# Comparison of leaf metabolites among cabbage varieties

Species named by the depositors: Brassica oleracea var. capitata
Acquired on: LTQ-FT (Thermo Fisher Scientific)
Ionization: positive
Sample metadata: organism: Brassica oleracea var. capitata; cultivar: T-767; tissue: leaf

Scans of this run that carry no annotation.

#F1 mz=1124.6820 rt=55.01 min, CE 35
strong (>30%): 1065.666 1066.614
medium (5-30%): 995.652 1105.642 1106.642
weak (<5%): 864.515 994.704 1038.806 1067.655 1096.657

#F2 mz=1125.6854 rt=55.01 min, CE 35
strong (>30%): 1066.697 1067.652
medium (5-30%): 995.603 996.645 1066.084 1106.647 1107.645
weak (<5%): 864.486 1038.703 1039.597 1096.562 1097.666

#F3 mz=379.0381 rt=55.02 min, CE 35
strong (>30%): 309.981 310.962

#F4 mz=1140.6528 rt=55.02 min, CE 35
strong (>30%): 1081.621 1082.607 1121.590 1122.583
weak (<5%): 1010.638 1011.674 1054.607 1111.552

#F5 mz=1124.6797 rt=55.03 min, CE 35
strong (>30%): 1065.637 1066.604
medium (5-30%): 994.617 995.711 1105.686 1106.677
weak (<5%): 863.291 1037.625 1038.672 1095.643 1096.777

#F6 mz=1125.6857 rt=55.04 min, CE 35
strong (>30%): 1066.600 1067.626
medium (5-30%): 996.640 1106.665 1107.625
weak (<5%): 995.579 1039.647 1097.725

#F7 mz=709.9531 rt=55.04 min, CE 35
strong (>30%): 424.190 682.371 691.394
medium (5-30%): 265.826 334.300 362.323 395.211 406.144 478.978 488.241 498.476 510.276 562.552 578.508 593.428 600.130 608.168 638.489 639.661 664.954 665.566 693.678

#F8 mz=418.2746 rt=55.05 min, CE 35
strong (>30%): 291.012 308.126 348.264 350.183 372.250 400.051 404.472
medium (5-30%): 326.406 403.150

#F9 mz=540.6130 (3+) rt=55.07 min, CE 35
strong (>30%): 736.253 737.123
medium (5-30%): 423.199 463.361 491.815 509.385 555.332 556.326 727.878 737.926 784.525 808.393 872.543
weak (<5%): 482.775 497.927 505.229 505.862 522.661 626.271 680.511 937.515

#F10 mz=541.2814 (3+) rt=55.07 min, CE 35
strong (>30%): 736.707
medium (5-30%): 491.470 509.871 680.247 737.435
weak (<5%): 497.973 525.082 525.854

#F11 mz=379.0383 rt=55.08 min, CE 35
strong (>30%): 310.954
medium (5-30%): 309.905

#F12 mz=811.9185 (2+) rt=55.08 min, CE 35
strong (>30%): 680.289 736.787 737.525
medium (5-30%): 666.317 680.916 722.851 723.567 728.119 788.397 789.059 794.104 802.326 1066.536 1164.579 1165.510 1166.523 1222.518
weak (<5%): 667.100 681.582 995.478 1065.529 1223.542

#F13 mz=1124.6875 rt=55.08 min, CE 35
strong (>30%): 1065.658 1066.673
medium (5-30%): 994.599 995.602 1105.712 1106.663
weak (<5%): 1037.623 1038.645 1095.598 1096.655

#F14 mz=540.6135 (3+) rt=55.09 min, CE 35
strong (>30%): 288.312 352.062 428.213 495.288 497.722 512.204 736.300 744.776 872.494
medium (5-30%): 178.405 523.749

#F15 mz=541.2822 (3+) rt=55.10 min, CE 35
strong (>30%): 736.718
medium (5-30%): 491.539 509.876 525.835 737.398
weak (<5%): 497.765 583.015 680.219

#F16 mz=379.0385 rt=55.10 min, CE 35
strong (>30%): 309.970 310.974

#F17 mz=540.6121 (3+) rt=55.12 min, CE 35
strong (>30%): 475.353 491.520 680.088 736.747
medium (5-30%): 386.337 440.279 447.397 480.457 495.062 497.860 498.517 509.891 1222.572
weak (<5%): 366.409 523.062

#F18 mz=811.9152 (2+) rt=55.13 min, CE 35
strong (>30%): 680.446 736.988
medium (5-30%): 666.246 722.861 737.894 788.352 789.070 793.695 802.250 1164.561 1165.536 1166.582 1222.579
weak (<5%): 667.025 681.491 723.597 728.188 995.408 1065.540 1066.581 1223.555

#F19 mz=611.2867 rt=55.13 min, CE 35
strong (>30%): 397.282 398.285 448.193 449.243
medium (5-30%): 195.131 196.128 236.172 365.283 366.214 368.215 369.143 399.294 436.291 437.225 450.185 578.287 579.347
weak (<5%): 237.233 367.225 435.310 577.681 593.330

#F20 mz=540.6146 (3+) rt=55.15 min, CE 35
strong (>30%): 736.502
medium (5-30%): 482.074 483.793 491.554 503.993 509.883 525.540 666.486 784.553
weak (<5%): 472.784 482.812 497.784 513.607 611.499 671.710 794.934 1065.296

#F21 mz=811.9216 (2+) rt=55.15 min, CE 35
strong (>30%): 680.184 736.777 737.528
medium (5-30%): 666.331 681.007 722.786 723.532 788.591 793.971 802.247 1066.593 1164.632 1165.600 1166.599 1222.609
weak (<5%): 667.055 728.456 995.541 1065.542 1067.518 1221.740 1223.599

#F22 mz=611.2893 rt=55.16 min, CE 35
strong (>30%): 397.240 398.246 448.297 449.215 578.331
medium (5-30%): 195.075 196.137 236.198 365.208 366.242 368.253 369.199 399.298 436.231 437.240 450.177 579.277
weak (<5%): 237.199 367.256 435.271 592.341 593.306

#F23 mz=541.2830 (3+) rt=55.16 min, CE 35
strong (>30%): 736.809
medium (5-30%): 491.582 509.919 525.977 680.263 737.444
weak (<5%): 498.009 626.414

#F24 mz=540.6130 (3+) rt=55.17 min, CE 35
strong (>30%): 226.334 327.326 416.387 441.326 450.341 491.925 497.466 505.078 506.334 509.131 514.305 523.550
medium (5-30%): 469.308 522.206

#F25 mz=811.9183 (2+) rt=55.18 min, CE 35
strong (>30%): 680.260 681.027 736.865 737.485
medium (5-30%): 666.455 722.763 723.557 728.332 788.643 789.437 793.897 794.718 802.156 1065.532 1066.512 1164.566 1165.585 1166.568 1222.582
weak (<5%): 308.302 1067.465 1223.673

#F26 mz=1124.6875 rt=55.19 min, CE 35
strong (>30%): 1065.627 1066.636
medium (5-30%): 995.620 1105.670 1106.640
weak (<5%): 994.563 1037.630 1038.625 1095.629 1096.645

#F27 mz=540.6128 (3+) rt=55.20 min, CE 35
strong (>30%): 485.937 491.234 524.909 736.399
medium (5-30%): 251.358 361.548 392.417 394.610 407.171 434.443 438.337 483.389 489.341 509.719 522.258 571.536 583.238 661.445 679.944 684.124 920.889
weak (<5%): 523.488

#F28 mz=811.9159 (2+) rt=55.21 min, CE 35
strong (>30%): 680.279 737.016
medium (5-30%): 681.041 722.815 723.529 737.964 788.348 788.977 793.715 802.253 1164.610 1165.589 1166.621
weak (<5%): 666.436 667.107 794.507 1065.512 1066.481 1067.435 1222.010 1222.664 1223.577

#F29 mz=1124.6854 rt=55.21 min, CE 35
strong (>30%): 1065.639 1066.639
medium (5-30%): 995.585 1105.713 1106.632
weak (<5%): 994.575 1037.705 1038.736 1095.682 1096.632

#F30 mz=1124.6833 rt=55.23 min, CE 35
strong (>30%): 1065.625 1066.613
medium (5-30%): 994.526 995.653 1105.673 1106.649
weak (<5%): 863.479 1037.597 1038.644 1067.602 1095.659 1096.683

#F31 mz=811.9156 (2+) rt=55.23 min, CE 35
strong (>30%): 680.473 736.983
medium (5-30%): 666.209 667.003 681.431 722.828 723.573 737.960 788.308 789.080 793.733 802.192 1066.588 1165.531 1166.552 1222.581
weak (<5%): 728.070 794.496 995.475 1065.626 1164.472 1223.621

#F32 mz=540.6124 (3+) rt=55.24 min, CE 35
strong (>30%): 482.925 523.428 736.335
medium (5-30%): 251.318 489.740 522.261 625.956
weak (<5%): 232.349 473.007 524.430

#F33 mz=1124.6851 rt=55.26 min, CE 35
strong (>30%): 1065.673 1066.659
medium (5-30%): 995.680 1105.781 1106.647
weak (<5%): 994.601 1038.657 1067.706 1096.628

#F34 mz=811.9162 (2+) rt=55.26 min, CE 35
strong (>30%): 680.250 736.971
medium (5-30%): 666.196 681.004 722.842 723.576 738.060 788.573 793.708 1066.535 1164.563 1165.581 1166.533 1222.613
weak (<5%): 666.954 728.312 789.511 794.467 802.200 995.534 1221.632 1223.613

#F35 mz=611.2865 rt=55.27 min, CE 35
strong (>30%): 397.278 398.280 448.258 449.221
medium (5-30%): 195.080 196.120 236.157 365.285 366.238 368.206 369.198 399.395 436.215 437.236 450.202 578.335 579.365
weak (<5%): 237.160 367.270 435.249 592.248 593.260

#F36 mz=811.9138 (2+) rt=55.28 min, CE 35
strong (>30%): 680.165 680.968 736.878 737.593
medium (5-30%): 666.512 682.091 723.254 728.507 781.085 788.946 794.712 1066.456 1067.570 1164.370 1165.495 1166.583 1223.553
weak (<5%): 538.184 724.249 994.407 996.562 1360.545

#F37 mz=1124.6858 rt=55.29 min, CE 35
strong (>30%): 1065.729 1066.640
medium (5-30%): 995.565 1105.665 1106.670
weak (<5%): 994.594 1038.678 1067.648 1096.727

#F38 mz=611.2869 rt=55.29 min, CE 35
strong (>30%): 397.205 398.246 448.240 449.241 578.285
medium (5-30%): 195.101 196.180 366.266 368.269 369.275 399.311 436.268 437.224 450.305 579.351
weak (<5%): 174.039 236.134 237.144 365.204 367.203 592.244 593.304

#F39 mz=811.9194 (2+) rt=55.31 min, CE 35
strong (>30%): 680.270 736.825 737.515
medium (5-30%): 666.268 667.016 681.016 722.877 723.609 788.573 793.661 802.169 1066.468 1164.480 1165.573 1166.564 1222.594
weak (<5%): 727.913 728.580 789.535 794.409 995.455 1065.496

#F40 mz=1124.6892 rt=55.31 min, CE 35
strong (>30%): 1065.669 1066.624
medium (5-30%): 995.729 1105.649 1106.635
weak (<5%): 994.726 1038.628 1067.598 1096.712

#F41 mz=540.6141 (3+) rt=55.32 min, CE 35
strong (>30%): 361.276 396.314 428.328 440.490 441.214 449.632 485.747 510.132 531.811 625.477 672.059 721.882 808.404
medium (5-30%): 257.499 409.526 452.296 465.659 472.180 489.809 523.172 524.452 1049.035

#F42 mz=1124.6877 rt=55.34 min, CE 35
strong (>30%): 1065.639 1066.613
medium (5-30%): 994.548 995.622 1105.672 1106.650
weak (<5%): 1037.569 1038.733 1095.699 1096.616

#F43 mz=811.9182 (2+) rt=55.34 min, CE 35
strong (>30%): 680.957 737.211
medium (5-30%): 666.294 667.071 680.183 723.520 737.987 788.816 789.454 794.098 1067.588 1164.750 1165.643 1166.589 1223.534
weak (<5%): 722.689 794.856 802.326 994.447 1066.529 1167.709 1222.672

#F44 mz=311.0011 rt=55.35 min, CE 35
strong (>30%): 245.009 246.059 247.079 267.954 268.995 281.975 283.023
medium (5-30%): 177.053 202.075 203.065 204.022 205.052 209.094 210.106 211.054 244.028 248.165
weak (<5%): 175.075 178.050 208.048 212.171 239.948

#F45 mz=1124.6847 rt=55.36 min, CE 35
strong (>30%): 1065.665 1066.627
medium (5-30%): 994.697 995.639 1105.626 1106.597
weak (<5%): 1037.794 1038.711 1095.635 1096.697

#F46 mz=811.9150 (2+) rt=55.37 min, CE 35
strong (>30%): 680.612 737.104
medium (5-30%): 666.290 667.069 681.474 722.733 723.573 728.665 738.024 789.065 793.850 794.600 1165.657 1166.568
weak (<5%): 679.750 788.272 995.547 1066.563 1067.704 1164.650 1222.563 1223.602

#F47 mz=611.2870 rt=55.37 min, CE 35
strong (>30%): 397.309 398.318 448.273 449.254 578.266
medium (5-30%): 195.146 196.122 236.210 365.229 366.206 368.235 369.280 399.285 436.189 437.160 450.291 579.308
weak (<5%): 237.235 337.302 367.261 592.303 593.275

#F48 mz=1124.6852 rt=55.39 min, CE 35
strong (>30%): 1066.630
medium (5-30%): 995.586 1065.814 1106.681
weak (<5%): 864.519 1038.643 1062.715 1067.678 1096.731 1105.831

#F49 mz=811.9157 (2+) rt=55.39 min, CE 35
strong (>30%): 680.217 736.814 737.525
medium (5-30%): 666.340 667.080 680.980 722.808 723.586 728.192 788.324 789.031 793.694 1066.500 1164.556 1165.633 1166.622 1222.631
weak (<5%): 794.438 801.928 802.643 1065.576 1223.603

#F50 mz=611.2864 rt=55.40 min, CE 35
strong (>30%): 397.252 398.293 448.175 449.171 578.242
medium (5-30%): 195.076 196.095 236.168 365.233 366.274 368.285 369.245 399.325 436.263 437.229 450.254 579.352 593.275
weak (<5%): 237.141 367.295 435.326 592.271

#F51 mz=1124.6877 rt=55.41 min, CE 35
strong (>30%): 1065.695 1066.636
medium (5-30%): 994.508 995.663 1038.732 1105.649 1106.698
weak (<5%): 863.643 1037.644 1067.671 1095.654 1096.630

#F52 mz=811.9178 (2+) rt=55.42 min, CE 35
strong (>30%): 680.273 736.873 737.573
medium (5-30%): 666.339 680.912 722.820 723.437 728.155 788.334 789.055 793.781 802.208 1066.553 1164.566 1165.574 1166.578 1222.591
weak (<5%): 667.050 681.526 794.602 1065.568 1223.633

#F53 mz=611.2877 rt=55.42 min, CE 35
strong (>30%): 397.239 398.277 448.213 449.246 578.310
medium (5-30%): 195.142 196.122 236.151 365.324 366.271 369.208 399.280 436.260 437.257 450.320 579.301
weak (<5%): 174.104 237.129 367.317 368.227 592.253 593.257

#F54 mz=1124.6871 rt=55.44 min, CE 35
strong (>30%): 1065.816 1066.679
medium (5-30%): 994.589 995.648 1105.648 1106.629
weak (<5%): 863.523 1037.721 1038.720 1067.546 1095.567 1096.688

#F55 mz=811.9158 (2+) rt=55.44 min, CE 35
strong (>30%): 680.249 736.781 737.507
medium (5-30%): 666.208 681.063 722.878 723.619 788.598 793.803 802.260 1065.661 1066.461 1164.575 1165.602 1166.564 1222.532
weak (<5%): 667.104 727.946 794.514 995.424 1221.498 1223.607

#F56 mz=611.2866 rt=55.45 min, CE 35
strong (>30%): 397.307 398.241 448.261 449.277
medium (5-30%): 195.106 196.189 236.271 365.251 366.233 368.282 369.340 399.330 436.193 437.153 450.257 578.297 579.281
weak (<5%): 237.245 367.263 438.231 592.398 593.295

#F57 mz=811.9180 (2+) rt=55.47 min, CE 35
strong (>30%): 680.601 737.003
medium (5-30%): 666.583 679.970 722.877 723.613 737.995 788.593 793.682 802.318 1066.551 1164.568 1165.542 1166.579 1222.631
weak (<5%): 665.933 681.430 728.643 794.504 995.406 1065.510 1221.745

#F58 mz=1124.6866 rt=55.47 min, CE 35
strong (>30%): 1065.653 1066.652
medium (5-30%): 995.637 1105.830 1106.679
weak (<5%): 864.524 899.695 994.528 1038.581 1067.636 1096.729

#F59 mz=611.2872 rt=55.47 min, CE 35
strong (>30%): 397.313 398.318 448.251 449.280 578.251
medium (5-30%): 195.096 196.136 365.215 366.237 368.249 369.276 399.273 436.259 437.206 450.269 579.356
weak (<5%): 236.132 237.240 435.232 438.265 592.245 593.224

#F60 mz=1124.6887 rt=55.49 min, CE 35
strong (>30%): 1065.786 1066.677
medium (5-30%): 994.519 995.588 1105.621 1106.594
weak (<5%): 864.575 899.564 1037.806 1038.720 1095.666 1096.644
